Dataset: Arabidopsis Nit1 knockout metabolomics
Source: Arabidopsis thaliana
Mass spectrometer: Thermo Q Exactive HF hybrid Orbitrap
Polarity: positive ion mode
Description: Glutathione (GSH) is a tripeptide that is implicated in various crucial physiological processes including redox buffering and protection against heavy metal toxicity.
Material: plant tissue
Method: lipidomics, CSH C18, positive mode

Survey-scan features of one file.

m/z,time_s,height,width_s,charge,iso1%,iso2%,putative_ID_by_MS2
149.0236,488,2.9e7,3,-,-,-,C8H5O3+
301.1415,490,6.7e6,7,1,19,3,
149.0236,492,3.3e7,12,-,-,-,C8H5O3+
694.6725,492,8.7e6,3,1,48,13,
832.7041,498,4.1e7,4,1,57,18,Sitoindoside I; C51H90O7 [M+NH4]+
397.3835,498,2.1e7,4,1,32,5,
856.6802,498,6.7e6,4,1,56,-,PE 44:2; C49H94NO8P [M+H]+
537.4451,498,7.9e7,4,1,37,7,
536.4382,498,4.8e7,4,-,-,-,
837.6592,498,1.4e7,3,1,55,20,
581.4360,498,8.9e6,4,1,46,12,C41H57O2+
535.4307,499,6.0e6,4,-,-,-,
681.6345,499,9.3e7,5,1,55,15,
341.3207,499,6.5e6,5,1,35,-,C25H41+
716.6720,500,9.9e8,5,1,56,15,
179.1645,500,1.0e7,5,2,15,-,
179.4152,500,5.8e6,4,-,-,-,
477.4461,500,5.6e6,5,1,40,7,C35H57+
409.3834,500,5.5e6,5,1,31,-,C30H49+
698.6613,500,4.1e7,4,1,51,16,
179.1696,500,6.8e6,5,-,-,-,
721.6261,501,9.6e7,5,1,54,14,
850.6183,501,7.3e6,4,1,62,24,
676.6041,501,7.1e6,5,1,56,16,C46H78NO2+
980.2803,505,2.2e8,4,1,94,88,
149.0236,507,3.2e7,6,-,-,-,C8H5O3+
714.6562,507,1.1e7,4,1,55,-,
864.6341,509,9.2e7,3,1,63,23,
886.6155,509,1.4e7,3,1,61,23,
890.7247,512,2.3e7,4,1,63,21,
812.6566,512,1.6e7,4,1,59,18,
895.6800,512,8.2e6,3,1,61,21,
666.5833,513,6.0e6,4,1,45,11,C44H76NO3+
149.0236,515,4.4e7,11,1,9,-,C8H5O3+
301.1414,518,6.7e6,17,1,17,2,
716.6719,521,8.8e6,4,1,54,29,
768.6667,521,7.5e7,4,1,60,17,
149.0236,521,4.3e7,8,-,-,-,C8H5O3+
751.6395,522,1.0e7,4,1,54,16,C53H83O2+
773.6214,523,8.0e6,5,1,56,15,
654.6560,526,5.7e7,3,1,50,13,C45H84NO+
619.6187,526,1.5e7,3,1,48,11,C45H79+
659.6114,526,1.5e7,3,1,49,12,
149.0236,528,3.3e7,4,-,-,-,C8H5O3+
1054.2995,531,1.8e8,4,1,103,100,
892.7406,536,3.7e7,3,1,64,21,TG 54:8; C57H94O6 [M+NH4]+
897.6958,536,1.2e7,4,1,60,19,C57H94O6 [M+Na]+
149.0236,537,3.3e7,6,-,-,-,C8H5O3+
149.0236,539,3.4e7,4,-,-,-,C8H5O3+
301.1415,539,8.5e6,18,-,-,-,
149.0236,545,3.8e7,9,-,-,-,C8H5O3+
784.7347,548,5.8e8,4,1,61,18,
789.6887,548,4.6e7,4,1,63,19,
749.6968,548,4.4e7,4,1,65,18,
766.7237,548,1.8e7,4,1,60,19,
196.1800,548,5.9e6,4,2,17,-,
149.0236,553,3.5e7,7,-,-,-,C8H5O3+
301.1415,554,8.3e6,4,1,18,-,
1128.3180,556,1.5e8,3,1,107,109,
125.5881,556,5.8e6,3,3,16,-,
125.4772,556,5.8e6,3,3,12,-,
766.6510,558,5.2e8,4,1,60,18,
894.7558,558,3.9e7,4,1,63,19,
771.6054,558,3.1e7,3,1,58,18,
749.6242,558,1.8e7,4,1,60,18,C53H81O2+
899.7113,558,9.5e6,5,1,63,18,
868.7402,559,1.7e7,4,1,61,-,TG 52:6; C55H94O6 [M+NH4]+
149.0236,561,3.6e7,5,-,-,-,C8H5O3+
149.0236,568,4.2e7,7,1,8,-,C8H5O3+
301.1415,568,1.2e7,10,1,18,2,
149.0236,570,3.5e7,2,-,-,-,C8H5O3+
727.6740,573,6.5e6,3,1,59,15,
722.7190,573,4.3e7,3,1,53,15,C50H92NO+
149.0236,573,3.6e7,2,1,9,-,C8H5O3+
687.6817,573,6.1e6,4,1,56,17,
871.7594,581,1.4e7,4,1,34,-,
875.7113,581,8.3e6,4,1,65,20,
870.7561,582,2.4e7,4,-,-,-,
896.7716,582,1.6e7,5,1,66,22,TG 54:6; C57H98O6 [M+NH4]+
922.7874,589,1.3e7,4,1,68,23,TG 56:7; C59H100O6 [M+NH4]+
852.7972,591,3.7e7,4,1,65,22,
149.0236,593,4.4e7,18,-,-,-,C8H5O3+
690.6198,594,4.0e7,3,1,54,14,
395.3678,594,2.8e7,3,1,34,5,
695.5752,594,1.5e7,4,1,51,14,
409.3834,596,5.5e7,5,1,33,5,C30H49+
709.5906,596,2.0e7,5,1,52,14,
704.6354,596,3.8e7,5,1,54,15,C48H82NO2+
149.0236,598,3.4e7,3,-,-,-,C8H5O3+
149.0236,600,3.7e7,2,-,-,-,C8H5O3+
301.1414,601,9.3e6,6,1,17,2,
149.0236,603,4.1e7,4,-,-,-,C8H5O3+
872.7715,604,1.6e7,4,1,61,19,
409.3834,605,2.0e7,3,1,33,4,C30H49+
704.6353,605,1.9e7,4,1,54,14,C48H82NO2+
898.7872,605,1.4e7,5,1,63,22,TG 54:5; C57H100O6 [M+NH4]+
834.7137,605,1.1e7,3,1,65,22,
709.5906,605,7.8e6,4,1,56,14,
678.6197,607,2.8e7,4,1,51,13,
383.3677,607,2.3e7,4,1,28,4,C28H47+
423.3990,607,5.5e7,3,1,36,5,C31H51+
718.6510,607,4.2e7,3,1,55,15,C49H84NO2+
723.6063,607,1.8e7,3,1,54,14,
683.5750,607,7.5e6,4,1,47,14,
924.8029,609,2.5e7,3,1,67,23,TG 56:6; C59H102O6 [M+NH4]+
929.7583,610,6.7e6,4,1,72,20,C59H102NaO6+
149.0236,613,5.1e7,7,-,-,-,C8H5O3+
790.7815,613,1.2e7,3,1,62,18,
301.1415,613,1.0e7,6,1,18,2,
686.6460,613,5.8e6,3,1,51,10,
692.6356,619,2.5e8,3,1,53,14,C47H82NO2+
397.3834,619,2.0e8,4,1,32,5,
697.5905,619,5.3e7,4,1,50,13,
840.7605,619,1.3e7,3,1,69,24,
545.5090,619,7.8e6,3,1,47,9,
1000.8502,619,6.4e6,3,1,75,25,
395.3679,619,1.8e7,4,1,33,-,C29H47+
149.0236,620,3.5e7,3,-,-,-,C8H5O3+
706.6509,621,2.3e7,4,1,55,15,C48H84NO2+
409.3834,622,5.9e7,3,1,32,5,C30H49+
711.6064,622,1.3e7,4,1,56,13,
149.0236,624,3.8e7,4,-,-,-,C8H5O3+
874.7874,625,6.0e6,4,1,61,20,
301.1415,626,8.0e6,7,-,-,-,
149.0236,630,4.0e7,9,-,-,-,C8H5O3+
926.8188,630,2.9e7,4,1,66,23,TG 56:5; C59H104O6 [M+NH4]+
409.3835,630,1.8e7,3,1,33,4,C30H49+
900.8031,630,1.4e7,4,1,61,19,
931.7742,630,7.2e6,5,1,67,23,C59H104O6 [M+Na]+
706.6511,630,8.9e6,3,1,56,15,C48H84NO2+
423.3991,632,4.4e7,3,1,33,5,C31H51+
720.6669,632,2.2e7,3,1,52,17,C49H86NO2+
383.3678,632,2.0e7,3,1,30,4,C28H47+
680.6356,632,1.6e7,4,1,52,13,
725.6222,632,1.0e7,4,1,48,14,C49H82NaO2+
149.0236,636,4.1e7,9,-,-,-,C8H5O3+
301.1415,636,8.6e6,7,-,-,-,
880.7920,636,6.2e6,3,1,64,24,
842.7765,639,8.6e6,4,1,67,20,
397.3835,642,1.5e8,5,1,33,5,
694.6513,643,1.2e8,5,1,52,14,C47H80O2 [M+NH4]+
699.6063,644,2.8e7,5,1,51,14,
545.5091,644,8.6e6,8,1,41,10,
880.7919,645,8.1e6,3,1,71,22,
992.8445,645,5.9e6,4,1,69,26,
902.8185,649,1.0e7,5,1,70,21,TG 54:3; C57H104O6 [M+NH4]+
928.8342,651,1.3e7,7,1,66,23,TG 56:4; C59H106O6 [M+NH4]+
955.8531,653,6.6e6,4,1,35,-,
954.8499,654,9.1e6,4,-,-,-,TG 58:5; C61H108O6 [M+NH4]+
149.0236,657,5.1e7,15,1,9,-,C8H5O3+
869.8343,657,3.2e7,3,1,57,16,
874.7895,657,8.1e6,3,1,64,17,
908.8231,658,2.7e7,4,1,69,24,
149.0236,661,3.9e7,5,-,-,-,C8H5O3+
545.5090,662,1.3e7,3,1,46,11,
818.7763,662,1.3e7,4,1,61,19,
823.7316,662,6.0e6,4,1,63,22,
149.0236,666,4.5e7,5,-,-,-,C8H5O3+
908.8233,666,7.0e6,3,1,68,26,
948.8546,669,2.2e7,4,1,67,27,
545.5090,669,8.3e6,4,-,-,-,
930.8500,671,9.5e6,5,1,67,23,
956.8657,671,1.0e7,4,1,68,24,TG 58:4; C61H110O6 [M+NH4]+
149.0236,672,4.6e7,6,-,-,-,C8H5O3+
149.0236,675,4.8e7,7,-,-,-,C8H5O3+
910.8390,677,2.0e7,4,1,70,23,
367.3364,677,9.8e6,3,1,30,3,
301.1414,680,1.1e7,42,1,17,3,
898.8389,683,1.2e7,3,1,70,25,
149.0236,685,4.9e7,6,1,9,-,C8H5O3+
910.8390,685,5.8e6,4,1,75,26,
976.8861,689,9.2e7,4,1,75,29,
981.8413,689,9.5e6,5,1,79,29,
681.6346,689,6.8e6,4,1,58,17,
149.0236,693,4.4e7,7,-,-,-,C8H5O3+
886.8389,698,1.3e7,3,1,67,23,
369.3522,701,9.7e8,4,1,29,4,C27H45+
724.6982,701,3.5e8,4,1,56,15,CE 22:1; C49H86O2 [M+NH4]+
1076.0160,701,1.0e7,5,1,80,34,
729.6531,702,1.8e7,7,1,56,-,
886.8390,703,7.4e6,3,1,66,23,
149.0236,704,4.3e7,5,-,-,-,C8H5O3+
926.8705,704,1.4e7,3,1,71,26,
681.6347,706,8.5e6,5,1,52,15,
978.9022,706,9.2e7,4,1,76,29,
983.8570,706,9.9e6,5,1,69,26,
914.8703,708,2.4e7,3,1,67,24,
149.0236,712,5.4e7,7,1,9,-,C8H5O3+
301.1414,712,1.0e7,10,-,-,-,
1044.9488,714,5.5e7,3,1,81,32,
149.0235,716,5.0e7,3,-,-,-,C8H5O3+
954.9018,718,9.4e7,3,1,74,27,
980.9172,718,3.3e7,3,1,80,29,
681.6346,718,1.2e7,3,1,57,17,
959.8569,718,5.6e6,3,1,73,25,
916.8858,719,2.3e7,3,1,70,24,
149.0236,720,6.4e7,5,-,-,-,C8H5O3+
994.9331,721,6.7e6,3,1,74,31,
1046.9649,722,7.0e7,2,1,79,32,
149.0236,726,6.5e7,4,-,-,-,C8H5O3+
982.9332,726,2.8e7,2,1,75,-,
942.9017,726,1.5e7,2,1,71,33,
1008.9488,726,1.3e7,3,1,79,33,
918.9017,726,8.4e6,2,1,76,27,
619.6187,726,7.2e6,2,1,48,13,
892.8860,726,3.3e7,2,1,64,22,
1165.8272,726,1.0e7,2,2,168,-,
1048.9802,727,1.2e7,3,1,81,33,
1022.9646,727,3.2e7,3,1,83,33,
984.9483,728,1.4e7,2,1,76,26,
149.0236,729,5.3e7,3,-,-,-,C8H5O3+
970.9332,730,7.1e6,3,1,74,31,
1010.9646,731,7.3e6,3,1,80,31,
1077.0116,731,6.4e6,2,1,85,34,
1050.9962,732,6.8e6,2,1,83,33,
960.9486,732,6.6e6,2,1,77,28,
149.0236,733,6.6e7,5,1,9,-,C8H5O3+
998.9647,734,9.1e6,2,1,81,31,
1038.9962,734,7.6e6,2,1,78,30,
1067.0273,737,9.6e6,2,1,76,33,
1095.0583,740,8.2e6,2,1,83,34,
158.0273,741,1.5e7,159,-,-,-,
369.3521,742,7.9e7,2,1,31,4,C27H45+
1045.0063,742,2.0e7,2,1,78,31,
149.0236,743,8.8e7,7,1,7,-,C8H5O3+
279.1595,744,1.2e8,55,1,18,2,
366.2645,744,1.1e7,41,1,25,-,C21H36NO4+
149.0236,744,7.5e7,3,-,-,-,C8H5O3+
149.0236,747,8.5e7,7,-,-,-,C8H5O3+
391.2849,747,2.5e7,40,1,27,4,
205.0863,747,2.1e7,43,1,14,1,C12H13O3+
478.3899,747,5.6e6,34,-,-,-,
149.0236,756,7.4e7,5,1,9,-,C8H5O3+
228.1054,760,7.7e6,25,1,9,-,C11H18NO2S+
130.1593,761,5.2e7,60,1,0,-,C8H20N+
301.1415,762,2.0e7,9,1,17,-,
226.9519,762,7.9e6,2,1,3,-,
186.0584,763,4.3e7,3,1,7,3,
158.0273,773,9.3e6,6,-,-,-,
